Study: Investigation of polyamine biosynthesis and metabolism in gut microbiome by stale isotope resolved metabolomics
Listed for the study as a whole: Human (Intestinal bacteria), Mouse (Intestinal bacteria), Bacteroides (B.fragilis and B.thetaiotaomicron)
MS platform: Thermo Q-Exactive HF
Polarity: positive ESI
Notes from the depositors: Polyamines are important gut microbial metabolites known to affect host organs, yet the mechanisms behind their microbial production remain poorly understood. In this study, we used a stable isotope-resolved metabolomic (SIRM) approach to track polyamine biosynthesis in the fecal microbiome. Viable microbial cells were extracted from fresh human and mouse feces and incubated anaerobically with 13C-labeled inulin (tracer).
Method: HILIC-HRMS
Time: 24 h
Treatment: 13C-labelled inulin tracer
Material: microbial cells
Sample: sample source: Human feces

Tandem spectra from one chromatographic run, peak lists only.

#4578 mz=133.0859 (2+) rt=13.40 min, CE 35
质荷比|相对强度
55.0551|112
72.0815|41
73.0655|999
74.0243|43
86.0970|112
87.0447|45
88.0220|222
101.0600|46
110.0716|75
195.0876|132

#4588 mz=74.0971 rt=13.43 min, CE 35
质荷比|相对强度
56.0504|23
74.0971|999

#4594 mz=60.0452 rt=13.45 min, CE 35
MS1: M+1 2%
质荷比|相对强度
59.0612|115
60.0453|999
60.0816|19

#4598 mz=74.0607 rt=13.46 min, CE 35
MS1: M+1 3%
质荷比|相对强度
56.0502|9
74.0607|999

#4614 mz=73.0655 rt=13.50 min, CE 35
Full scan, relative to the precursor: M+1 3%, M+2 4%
质荷比|相对强度
53.0031|156
54.1119|22
55.0187|28
55.0552|43
56.3963|22
73.0655|999

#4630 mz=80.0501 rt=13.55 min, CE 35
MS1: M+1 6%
质荷比|相对强度
53.0395|14
63.9986|13
80.0501|999

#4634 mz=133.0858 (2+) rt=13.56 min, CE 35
质荷比|相对强度
55.0551|70
70.0659|206
72.0814|42
73.0655|999
86.0970|128
87.0445|71
88.0220|241
110.0719|44
116.0707|144
195.0878|75

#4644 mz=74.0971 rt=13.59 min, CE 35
质荷比|相对强度
56.0503|16
74.0971|999

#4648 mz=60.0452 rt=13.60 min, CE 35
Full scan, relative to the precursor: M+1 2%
质荷比|相对强度
59.0612|118
60.0452|999
60.0815|16

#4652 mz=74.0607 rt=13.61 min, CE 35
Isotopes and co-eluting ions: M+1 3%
质荷比|相对强度
56.0504|15
74.0607|999

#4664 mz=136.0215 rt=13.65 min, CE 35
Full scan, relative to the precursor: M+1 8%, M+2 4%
质荷比|相对强度
59.0500|31
81.0706|12
91.0548|10
93.0704|25
95.0859|13
136.0215|999

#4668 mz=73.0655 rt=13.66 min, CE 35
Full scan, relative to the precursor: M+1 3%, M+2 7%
质荷比|相对强度
53.0031|66
55.0552|50
57.2886|23
61.0964|31
73.0655|999

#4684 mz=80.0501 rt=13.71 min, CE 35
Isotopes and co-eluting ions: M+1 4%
质荷比|相对强度
53.0394|16
63.9985|13
80.0501|999

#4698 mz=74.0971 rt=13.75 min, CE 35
质荷比|相对强度
56.0505|14
74.0971|999

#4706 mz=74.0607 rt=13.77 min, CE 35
质荷比|相对强度
73.0656|29
74.0608|999
74.0971|816

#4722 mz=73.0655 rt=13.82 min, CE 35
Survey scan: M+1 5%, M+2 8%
质荷比|相对强度
50.5004|29
53.0032|143
55.0189|49
55.0551|55
69.3581|28
73.0655|999

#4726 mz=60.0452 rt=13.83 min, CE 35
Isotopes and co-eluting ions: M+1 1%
质荷比|相对强度
59.0612|113
60.0452|999
60.0816|12

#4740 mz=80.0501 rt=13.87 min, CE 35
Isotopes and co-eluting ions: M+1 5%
质荷比|相对强度
53.0394|14
63.9985|11
80.0501|999

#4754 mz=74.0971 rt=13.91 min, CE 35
质荷比|相对强度
56.0503|21
74.0971|999

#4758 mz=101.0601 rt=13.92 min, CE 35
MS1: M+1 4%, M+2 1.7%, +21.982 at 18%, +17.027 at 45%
质荷比|相对强度
58.0659|305
72.0815|142
74.0607|44
74.0971|999
101.0600|31

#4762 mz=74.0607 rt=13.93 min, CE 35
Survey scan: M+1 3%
质荷比|相对强度
56.0504|6
74.0608|999

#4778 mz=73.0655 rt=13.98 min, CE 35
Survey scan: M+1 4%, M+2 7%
质荷比|相对强度
53.0031|116
55.0185|34
55.0550|67
55.3198|29
55.5794|29
64.8363|28
73.0655|999

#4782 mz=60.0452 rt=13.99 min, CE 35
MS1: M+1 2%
质荷比|相对强度
59.0613|117
60.0453|999
60.0817|14

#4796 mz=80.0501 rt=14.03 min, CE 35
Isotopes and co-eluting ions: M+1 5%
质荷比|相对强度
53.0395|17
63.9986|13
80.0501|999

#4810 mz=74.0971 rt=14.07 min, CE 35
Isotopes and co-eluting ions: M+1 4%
质荷比|相对强度
56.0504|9
74.0971|999

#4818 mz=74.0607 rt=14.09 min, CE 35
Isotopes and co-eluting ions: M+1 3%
质荷比|相对强度
56.0504|6
74.0608|999

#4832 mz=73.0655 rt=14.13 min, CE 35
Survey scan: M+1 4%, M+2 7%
质荷比|相对强度
53.0030|110
55.0189|30
55.0550|50
56.0502|36
62.6755|24
66.9975|24
73.0655|999

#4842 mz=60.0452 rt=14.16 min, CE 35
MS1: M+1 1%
质荷比|相对强度
59.0612|132
60.0452|999
60.0816|15

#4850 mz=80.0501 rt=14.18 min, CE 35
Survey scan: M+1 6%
质荷比|相对强度
53.0395|14
63.9985|16
80.0501|999

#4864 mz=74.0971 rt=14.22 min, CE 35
质荷比|相对强度
56.0503|13
74.0971|999

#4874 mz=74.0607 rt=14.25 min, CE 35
质荷比|相对强度
56.0504|7
74.0608|999

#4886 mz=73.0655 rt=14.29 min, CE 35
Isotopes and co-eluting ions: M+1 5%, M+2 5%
质荷比|相对强度
53.0031|82
54.4293|17
55.0188|23
55.0552|25
56.0504|25
58.6851|21
58.6879|19
73.0655|999

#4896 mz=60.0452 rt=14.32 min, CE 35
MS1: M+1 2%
质荷比|相对强度
59.0613|109
60.0453|999
60.0817|16

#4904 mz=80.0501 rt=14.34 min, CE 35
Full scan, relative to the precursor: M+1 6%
质荷比|相对强度
53.0394|19
63.9987|11
80.0501|999

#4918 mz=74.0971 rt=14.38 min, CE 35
质荷比|相对强度
56.0503|18
74.0971|999

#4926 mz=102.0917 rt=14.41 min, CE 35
质荷比|相对强度
58.0659|311
72.0815|151
74.0971|999
102.0917|109

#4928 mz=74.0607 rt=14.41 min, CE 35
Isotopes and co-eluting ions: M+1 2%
质荷比|相对强度
56.0503|8
58.8939|7
74.0608|999

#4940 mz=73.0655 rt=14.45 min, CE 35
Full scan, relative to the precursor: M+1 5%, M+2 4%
质荷比|相对强度
53.0030|157
55.0186|32
55.0552|73
56.0028|33
73.0655|999

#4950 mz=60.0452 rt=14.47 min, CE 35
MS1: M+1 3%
质荷比|相对强度
59.0612|137
60.0453|999
60.0816|14

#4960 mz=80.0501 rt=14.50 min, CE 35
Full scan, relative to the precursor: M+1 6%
质荷比|相对强度
53.0395|15
63.9986|13
80.0501|999

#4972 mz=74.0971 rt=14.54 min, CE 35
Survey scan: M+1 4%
质荷比|相对强度
56.0504|15
74.0971|999

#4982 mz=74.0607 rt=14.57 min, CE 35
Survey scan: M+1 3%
质荷比|相对强度
56.0503|16
74.0608|999

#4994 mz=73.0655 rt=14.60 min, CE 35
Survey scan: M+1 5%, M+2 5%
质荷比|相对强度
53.0030|140
55.0187|57
55.0550|39
56.0505|29
56.1850|26
65.6135|33
67.4702|29
73.0655|999

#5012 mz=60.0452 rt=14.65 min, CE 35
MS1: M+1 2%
质荷比|相对强度
59.0613|107
60.0453|999
60.0816|11

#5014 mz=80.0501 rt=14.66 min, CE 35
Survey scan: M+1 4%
质荷比|相对强度
53.0395|18
63.9986|12
80.0501|999

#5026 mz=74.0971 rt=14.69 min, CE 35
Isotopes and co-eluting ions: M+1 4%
质荷比|相对强度
56.0504|8
74.0971|999

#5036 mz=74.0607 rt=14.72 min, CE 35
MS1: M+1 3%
质荷比|相对强度
56.0503|10
72.0453|5
74.0608|999

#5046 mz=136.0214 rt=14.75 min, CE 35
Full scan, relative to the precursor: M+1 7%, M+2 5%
质荷比|相对强度
59.0500|27
76.0948|12
81.0704|14
91.0547|12
93.0704|27
95.0857|13
102.0738|25
119.1001|29
136.0215|999

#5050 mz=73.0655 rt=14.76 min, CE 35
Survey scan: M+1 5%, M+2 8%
质荷比|相对强度
53.0031|111
54.6501|25
54.8992|23
55.0550|48
68.7837|24
73.0655|999

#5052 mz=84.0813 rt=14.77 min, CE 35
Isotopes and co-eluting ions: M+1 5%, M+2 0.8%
质荷比|相对强度
55.0551|18
56.0504|149
67.0550|17
84.0814|999

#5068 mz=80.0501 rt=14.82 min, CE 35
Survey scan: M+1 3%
质荷比|相对强度
53.0395|18
63.9985|9
80.0501|999

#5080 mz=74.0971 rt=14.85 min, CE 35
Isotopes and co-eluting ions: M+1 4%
质荷比|相对强度
73.0654|30
74.0608|999
74.0971|740

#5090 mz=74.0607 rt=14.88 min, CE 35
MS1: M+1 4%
质荷比|相对强度
56.0505|7
74.0607|999

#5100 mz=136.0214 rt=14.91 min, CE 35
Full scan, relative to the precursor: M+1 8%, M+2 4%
质荷比|相对强度
59.0500|26
81.0706|17
88.0946|14
91.0547|11
93.0703|38
95.0859|11
136.0215|999

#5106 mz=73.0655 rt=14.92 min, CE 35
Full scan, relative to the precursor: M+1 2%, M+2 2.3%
质荷比|相对强度
58.6482|48
60.5476|60
63.3808|48
73.0655|999

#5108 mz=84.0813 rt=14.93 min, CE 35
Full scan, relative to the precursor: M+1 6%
质荷比|相对强度
55.0551|15
56.0504|149
67.0549|11
84.0814|999

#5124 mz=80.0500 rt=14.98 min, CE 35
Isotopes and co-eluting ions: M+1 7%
质荷比|相对强度
53.0395|15
63.9986|12
80.0501|999

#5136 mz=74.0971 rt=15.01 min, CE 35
质荷比|相对强度
56.0503|10
74.0971|999

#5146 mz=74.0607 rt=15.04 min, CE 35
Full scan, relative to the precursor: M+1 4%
质荷比|相对强度
56.0504|7
74.0608|999

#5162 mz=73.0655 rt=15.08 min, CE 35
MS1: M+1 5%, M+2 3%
质荷比|相对强度
53.0031|57
56.0503|38
60.5978|30
73.0655|999

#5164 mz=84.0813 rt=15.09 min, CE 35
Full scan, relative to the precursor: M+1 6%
质荷比|相对强度
55.0551|15
56.0504|145
67.0550|14
84.0814|999

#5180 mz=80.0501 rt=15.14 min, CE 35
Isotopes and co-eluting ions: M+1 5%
质荷比|相对强度
53.0394|12
63.9985|11
80.0501|999

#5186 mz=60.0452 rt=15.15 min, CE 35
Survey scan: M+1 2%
质荷比|相对强度
59.0612|75
60.0453|999
60.0816|8

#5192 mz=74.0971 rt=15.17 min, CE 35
质荷比|相对强度
56.0502|8
74.0971|999

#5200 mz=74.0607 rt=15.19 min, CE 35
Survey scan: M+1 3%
质荷比|相对强度
56.0504|7
74.0608|999

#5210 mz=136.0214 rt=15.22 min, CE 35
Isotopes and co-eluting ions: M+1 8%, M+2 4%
质荷比|相对强度
59.0500|30
81.0705|13
93.0704|25
95.0861|10
136.0216|999

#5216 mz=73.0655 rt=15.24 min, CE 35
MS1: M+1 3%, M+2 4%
质荷比|相对强度
53.0032|65
54.5195|34
55.0549|42
56.2348|36
61.8695|38
62.8444|34
73.0655|999

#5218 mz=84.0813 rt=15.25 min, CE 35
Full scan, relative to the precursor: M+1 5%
质荷比|相对强度
55.0551|18
56.0504|140
67.0552|13
84.0814|999

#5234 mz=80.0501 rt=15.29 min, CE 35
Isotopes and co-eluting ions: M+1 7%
质荷比|相对强度
53.0394|16
63.9985|11
80.0501|999

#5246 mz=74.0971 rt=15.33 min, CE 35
质荷比|相对强度
73.0653|35
74.0607|999
74.0971|798

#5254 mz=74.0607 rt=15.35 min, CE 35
质荷比|相对强度
56.0502|7
74.0608|999

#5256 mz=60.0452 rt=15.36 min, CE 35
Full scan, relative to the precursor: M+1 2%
质荷比|相对强度
59.0613|108
60.0453|999
60.0817|16

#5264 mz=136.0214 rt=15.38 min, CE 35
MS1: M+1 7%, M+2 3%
质荷比|相对强度
59.0500|25
81.0704|19
91.0547|11
93.0704|36
95.0861|12
136.0215|999

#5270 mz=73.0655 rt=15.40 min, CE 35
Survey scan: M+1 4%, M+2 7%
质荷比|相对强度
52.7372|37
53.0031|161
54.4002|34
55.0550|42
61.2880|34
67.7199|38
68.4446|34
73.0656|999

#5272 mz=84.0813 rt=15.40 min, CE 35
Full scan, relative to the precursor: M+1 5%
质荷比|相对强度
55.0551|14
56.0503|135
67.0549|20
84.0813|999

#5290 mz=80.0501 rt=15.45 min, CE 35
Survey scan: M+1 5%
质荷比|相对强度
53.0394|17
61.0115|5
63.9986|10
80.0501|999

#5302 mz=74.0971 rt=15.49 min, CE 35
质荷比|相对强度
56.0503|9
74.0971|999

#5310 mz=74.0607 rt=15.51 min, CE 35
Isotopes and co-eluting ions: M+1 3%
质荷比|相对强度
56.0504|8
74.0608|999

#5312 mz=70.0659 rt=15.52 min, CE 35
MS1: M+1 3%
质荷比|相对强度
68.0502|17
70.0659|999

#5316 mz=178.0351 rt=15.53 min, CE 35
质荷比|相对强度
60.0565|999
72.0726|548
73.0759|656
74.0793|305
88.0221|201
118.0774|297
119.0808|403
120.0842|233
133.1077|142
161.1025|133

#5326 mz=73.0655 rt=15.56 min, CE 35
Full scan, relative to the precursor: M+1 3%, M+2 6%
质荷比|相对强度
53.0030|122
55.0188|30
55.0551|45
59.5218|24
61.7378|24
71.5646|27
73.0655|999

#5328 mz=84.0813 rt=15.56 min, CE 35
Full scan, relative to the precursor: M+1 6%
质荷比|相对强度
55.0552|16
56.0504|141
67.0550|9
84.0814|999

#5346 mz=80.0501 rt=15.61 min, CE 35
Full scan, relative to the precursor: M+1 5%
质荷比|相对强度
53.0395|15
63.9984|13
80.0501|999

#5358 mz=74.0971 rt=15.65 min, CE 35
质荷比|相对强度
56.0504|14
74.0971|999

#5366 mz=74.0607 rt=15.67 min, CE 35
质荷比|相对强度
56.0504|10
74.0607|999

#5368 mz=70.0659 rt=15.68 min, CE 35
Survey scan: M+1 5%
质荷比|相对强度
68.0502|16
70.0659|999

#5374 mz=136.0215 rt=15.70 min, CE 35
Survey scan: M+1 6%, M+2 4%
质荷比|相对强度
59.0500|23
74.0791|23
81.0704|21
91.0547|9
93.0704|31
95.0860|18
136.0216|999

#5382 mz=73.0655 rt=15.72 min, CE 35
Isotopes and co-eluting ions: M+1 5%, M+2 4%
质荷比|相对强度
53.0031|114
55.0551|53
55.1649|24
70.6554|24
73.0655|999

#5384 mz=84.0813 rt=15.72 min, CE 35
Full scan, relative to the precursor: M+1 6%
质荷比|相对强度
55.0551|22
56.0504|143
67.0549|18
84.0813|999

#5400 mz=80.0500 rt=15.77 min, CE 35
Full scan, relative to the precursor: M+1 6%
质荷比|相对强度
53.0395|16
63.9985|14
80.0501|999

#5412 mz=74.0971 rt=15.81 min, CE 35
质荷比|相对强度
56.0504|8
74.0971|999

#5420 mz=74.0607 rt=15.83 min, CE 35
质荷比|相对强度
56.0505|5
74.0608|999

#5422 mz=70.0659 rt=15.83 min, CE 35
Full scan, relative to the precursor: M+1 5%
质荷比|相对强度
68.0502|15
70.0659|999

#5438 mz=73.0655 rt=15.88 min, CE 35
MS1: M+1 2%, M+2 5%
质荷比|相对强度
52.0626|32
53.0031|57
55.0188|47
55.0551|47
56.4971|31
56.8282|34
61.8820|31
73.0655|999

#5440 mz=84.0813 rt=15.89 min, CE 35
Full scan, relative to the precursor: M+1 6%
质荷比|相对强度
55.0551|24
56.0504|151
67.0551|16
84.0814|999

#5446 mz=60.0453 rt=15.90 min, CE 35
质荷比|相对强度
59.0613|90
60.0453|999
60.0565|168
60.0816|14

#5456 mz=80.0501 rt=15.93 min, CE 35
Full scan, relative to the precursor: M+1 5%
质荷比|相对强度
53.0394|17
63.9986|10
80.0501|999

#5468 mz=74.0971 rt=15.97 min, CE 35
质荷比|相对强度
56.0503|11
74.0972|999

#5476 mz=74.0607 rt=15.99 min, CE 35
质荷比|相对强度
56.0504|7
72.0452|6
74.0608|999

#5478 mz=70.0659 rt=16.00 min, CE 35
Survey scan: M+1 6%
质荷比|相对强度
68.0502|16
70.0659|999
